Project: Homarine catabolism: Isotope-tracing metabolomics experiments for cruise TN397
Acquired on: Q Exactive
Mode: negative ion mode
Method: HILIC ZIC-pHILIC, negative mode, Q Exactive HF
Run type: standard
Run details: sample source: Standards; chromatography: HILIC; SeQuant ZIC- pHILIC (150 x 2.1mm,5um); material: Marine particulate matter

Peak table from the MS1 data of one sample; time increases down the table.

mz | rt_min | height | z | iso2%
135.9701 | 13.95 | 3.6e4 | - | -
61.0027 | 13.99 | 1.0e5 | - | -
94.9631 | 14.02 | 5.2e4 | - | -
112.9982 | 14.03 | 1.7e5 | - | -
68.0242 | 14.03 | 6.4e4 | - | -
96.0192 | 14.03 | 5.0e4 | - | -
256.9466 | 14.03 | 4.1e4 | - | -
61.0359 | 14.05 | 8.6e4 | - | -
93.0193 | 14.05 | 7.4e4 | - | -
191.0569 | 14.05 | 4.4e4 | - | -
101.0597 | 14.07 | 2.8e5 | - | -
210.0592 | 14.07 | 1.5e5 | - | -
82.9598 | 14.07 | 7.0e4 | - | -
156.0560 | 14.07 | 3.2e4 | - | -
227.0574 | 14.08 | 3.9e4 | - | -
79.0290 | 14.10 | 4.3e4 | - | -
272.9245 | 14.10 | 3.9e4 | - | -
112.0142 | 14.11 | 5.7e4 | - | -
157.0113 | 14.11 | 4.7e4 | - | -
61.0174 | 14.13 | 3.9e5 | - | -
211.9122 | 14.13 | 5.2e4 | - | -
128.0092 | 14.13 | 3.6e4 | - | -
283.6299 | 14.13 | 3.4e4 | - | -
188.9540 | 14.16 | 4.0e4 | - | -
206.9521 | 14.17 | 1.2e5 | - | -
149.9619 | 14.17 | 4.0e4 | - | -
96.0444 | 14.17 | 3.7e4 | - | -
226.9208 | 14.17 | 3.4e4 | - | -
61.0271 | 14.19 | 9.1e4 | - | -
119.0353 | 14.19 | 5.0e4 | - | -
179.0568 | 14.19 | 4.6e4 | - | -
154.9466 | 14.19 | 4.1e4 | - | -
122.0349 | 14.20 | 2.7e5 | - | -
107.0240 | 14.20 | 2.2e5 | - | -
151.0617 | 14.20 | 5.3e4 | - | -
135.0191 | 14.20 | 4.2e4 | - | -
193.0728 | 14.22 | 4.5e4 | - | -
222.9296 | 14.22 | 4.0e4 | - | -
214.0803 | 14.25 | 9.9e4 | - | -
167.0569 | 14.25 | 3.2e4 | - | -
